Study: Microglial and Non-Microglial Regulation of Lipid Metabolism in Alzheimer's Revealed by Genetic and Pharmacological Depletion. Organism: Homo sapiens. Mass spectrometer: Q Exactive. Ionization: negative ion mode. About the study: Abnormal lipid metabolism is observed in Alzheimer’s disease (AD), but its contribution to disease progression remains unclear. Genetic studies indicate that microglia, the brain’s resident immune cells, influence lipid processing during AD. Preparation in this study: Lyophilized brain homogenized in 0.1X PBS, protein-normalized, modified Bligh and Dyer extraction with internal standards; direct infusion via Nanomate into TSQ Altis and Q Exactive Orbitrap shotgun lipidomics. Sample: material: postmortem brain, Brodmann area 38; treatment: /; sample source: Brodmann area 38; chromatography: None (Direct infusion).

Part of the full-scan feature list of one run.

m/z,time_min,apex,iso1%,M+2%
758.928,3.38,9.1e4,-,-
976.776,3.38,8.6e4,-,-
814.588,3.38,8.5e4,-,-
817.528,3.38,7.4e4,-,-
856.922,3.38,7.3e4,-,-
558.278,3.38,6.4e4,-,-
718.479,3.38,5.2e4,-,-
581.868,3.39,8.7e4,-,-
994.934,3.39,6.0e4,-,-
834.783,3.42,5.2e4,-,-
749.473,3.43,1.5e5,-,-
794.525,3.43,1.3e5,-,-
610.445,3.43,1.2e5,-,-
721.515,3.43,6.0e4,-,-
808.924,3.44,8.1e4,-,-
580.958,3.45,9.3e4,-,-
942.800,3.45,8.7e4,-,-
563.499,3.45,8.3e4,-,-
788.586,3.45,6.3e4,-,-
825.925,3.45,1.5e5,-,-
667.938,3.45,8.6e4,-,-
768.547,3.46,9.3e4,-,-
788.573,3.47,1.7e5,-,-
625.938,3.47,1.5e5,-,-
678.458,3.47,1.3e5,-,-
581.366,3.47,1.3e5,-,-
776.935,3.47,1.1e5,-,-
908.917,3.47,1.0e5,-,-
743.434,3.47,9.0e4,-,-
563.518,3.47,9.0e4,-,-
558.950,3.47,8.5e4,-,-
617.941,3.47,8.4e4,-,-
851.519,3.47,7.9e4,-,-
802.510,3.47,7.9e4,-,-
588.502,3.47,7.9e4,-,-
690.938,3.47,7.9e4,-,-
593.445,3.47,7.6e4,-,-
847.523,3.48,1.6e5,-,-
674.478,3.48,1.3e5,-,-
701.487,3.48,1.2e5,-,-
764.003,3.48,1.1e5,-,-
605.867,3.48,1.1e5,-,-
867.511,3.48,1.0e5,-,-
771.387,3.48,9.4e4,-,-
762.514,3.48,9.1e4,-,-
868.943,3.48,9.0e4,-,-
723.510,3.48,8.9e4,-,-
863.602,3.48,8.8e4,-,-
618.875,3.48,8.2e4,77,-
865.606,3.48,8.1e4,-,-
634.942,3.48,8.0e4,-,-
780.578,3.48,7.1e4,-,-
596.351,3.48,6.9e4,-,-
878.621,3.48,6.6e4,-,-
581.948,3.49,9.6e4,-,-
858.651,3.49,8.6e4,-,-
870.549,3.49,7.9e4,-,-
915.489,3.49,7.0e4,-,-
758.927,3.49,6.8e4,-,-
890.575,3.49,6.2e4,-,-
678.458,3.52,1.4e5,-,-
700.981,3.52,1.2e5,-,-
766.564,3.52,1.1e5,-,-
769.528,3.52,9.9e4,-,-
901.536,3.52,8.1e4,-,-
896.557,3.52,8.1e4,-,-
750.475,3.52,6.6e4,-,-
905.509,3.55,5.6e4,-,-
730.479,3.55,5.0e4,-,-
858.920,3.56,1.2e5,-,-
624.947,3.56,9.6e4,-,-
583.452,3.56,9.4e4,-,-
794.525,3.56,8.8e4,-,-
717.520,3.56,8.6e4,-,-
699.490,3.56,8.5e4,-,-
603.317,3.56,7.8e4,-,-
790.931,3.56,7.4e4,-,-
658.943,3.57,9.3e4,-,-
810.938,3.57,5.4e4,-,-
845.602,3.58,8.9e4,-,-
581.868,3.58,1.1e5,-,-
885.585,3.58,9.8e4,-,-
859.926,3.58,7.6e4,-,-
558.278,3.58,6.3e4,-,-
827.450,3.59,8.5e4,-,-
550.515,3.59,8.3e4,-,-
570.335,3.59,4.8e4,-,-
780.523,3.60,1.6e5,-,-
863.603,3.60,9.9e4,-,-
766.509,3.60,9.3e4,-,-
729.557,3.60,8.7e4,-,-
919.660,3.60,8.1e4,-,-
698.966,3.61,1.2e5,-,-
869.546,3.61,1.1e5,-,-
754.568,3.61,9.7e4,-,-
715.500,3.61,9.2e4,-,-
702.509,3.61,8.0e4,-,-
578.269,3.62,7.7e4,-,-
857.460,3.64,1.2e5,-,-
647.611,3.64,1.1e5,-,-
876.579,3.64,1.1e5,-,-
563.499,3.64,1.0e5,-,-
843.509,3.64,1.0e5,-,-
830.584,3.64,1.0e5,-,-
588.501,3.64,9.8e4,-,-
975.914,3.64,9.5e4,-,-
821.546,3.64,8.7e4,-,-
750.476,3.64,8.3e4,-,-
761.545,3.64,8.3e4,-,-
714.465,3.64,8.1e4,-,-
729.009,3.65,1.2e5,-,-
773.988,3.65,1.1e5,-,-
752.842,3.65,1.0e5,-,-
822.572,3.65,9.5e4,-,-
808.924,3.65,9.0e4,-,-
879.492,3.65,8.2e4,-,-
780.582,3.66,8.8e4,-,-
617.941,3.66,5.4e4,-,-
590.946,3.69,6.7e4,-,-
976.921,3.69,6.6e4,-,-
630.372,3.69,6.1e4,-,-
909.631,3.70,8.7e4,-,-
581.365,3.70,8.6e4,-,-
634.942,3.70,6.9e4,-,-
566.518,3.70,6.8e4,-,-
817.528,3.70,5.9e4,-,-
660.442,3.71,9.8e4,-,-
829.572,3.71,8.9e4,-,-
817.495,3.72,8.9e4,-,-
583.452,3.72,8.9e4,-,-
752.542,3.72,7.7e4,-,-
743.434,3.72,6.7e4,-,-
870.467,3.72,5.2e4,-,-
804.531,3.72,1.2e5,-,-
560.449,3.72,1.0e5,-,-
769.527,3.72,9.1e4,-,-
776.502,3.72,8.7e4,-,-
690.938,3.72,7.9e4,-,-
682.440,3.72,6.8e4,-,-
558.278,3.72,6.2e4,-,-
973.829,3.73,5.9e4,-,-
581.948,3.73,5.9e4,-,-
901.536,3.75,7.4e4,-,-
610.445,3.75,7.3e4,-,-
643.442,3.76,8.5e4,-,-
678.460,3.77,1.4e5,-,-
854.490,3.77,1.3e5,-,-
607.883,3.77,1.0e5,-,-
558.950,3.77,8.6e4,-,-
597.469,3.77,6.7e4,-,-
567.945,3.78,7.9e4,-,-
915.489,3.79,8.2e4,-,-
942.799,3.80,1.3e5,-,-
754.568,3.80,1.0e5,-,-
550.515,3.80,9.9e4,-,-
665.434,3.80,9.0e4,-,-
592.561,3.80,8.5e4,-,-
845.602,3.80,8.5e4,-,-
822.573,3.81,1.3e5,-,-
617.941,3.81,1.0e5,-,-
618.875,3.81,8.4e4,-,-
596.351,3.81,7.8e4,-,-
629.541,3.81,6.8e4,-,-
678.458,3.83,1.6e5,-,-
749.473,3.83,1.5e5,-,-
868.943,3.83,1.1e5,-,-
804.531,3.83,1.1e5,-,-
608.946,3.83,9.7e4,-,-
558.278,3.83,7.3e4,-,-
898.645,3.83,7.3e4,-,-
858.614,3.83,6.4e4,-,-
782.490,3.84,1.5e5,-,-
698.464,3.84,1.3e5,91,-
723.489,3.84,1.1e5,-,-
849.634,3.84,9.8e4,-,-
765.011,3.84,8.9e4,-,-
766.509,3.84,8.9e4,-,-
875.922,3.85,1.4e5,-,-
760.543,3.85,1.4e5,-,-
724.521,3.85,1.1e5,-,-
909.636,3.85,9.6e4,-,-
901.535,3.85,8.9e4,-,-
772.506,3.85,8.5e4,-,-
578.269,3.85,8.3e4,-,-
691.938,3.85,8.3e4,-,-
715.500,3.85,7.4e4,-,-
774.996,3.85,6.7e4,-,-
700.478,3.86,1.6e5,-,-
675.934,3.86,1.5e5,-,-
610.445,3.86,9.1e4,-,-
827.674,3.86,7.4e4,-,-
575.951,3.86,7.0e4,-,-
802.509,3.89,7.5e4,-,-
721.515,3.89,7.2e4,-,-
593.445,3.90,7.2e4,-,-
976.775,3.91,7.0e4,-,-
651.401,3.91,6.9e4,-,-
678.457,3.93,1.2e5,-,-
821.546,3.93,1.1e5,-,-
566.518,3.93,6.6e4,-,-
581.948,3.93,9.4e4,-,-
667.938,3.93,9.3e4,-,-
994.935,3.93,8.3e4,-,-
682.440,3.93,6.8e4,-,-
723.510,3.95,7.9e4,-,-
605.366,3.96,1.6e5,-,-
741.009,3.96,1.4e5,-,-
753.556,3.96,1.2e5,-,-
823.560,3.96,1.0e5,-,-
794.525,3.96,9.6e4,-,-
761.545,3.96,9.5e4,-,-
820.579,3.96,8.7e4,-,-
659.379,3.96,7.9e4,-,-
588.274,3.96,6.9e4,-,-
716.517,3.97,1.5e5,-,-
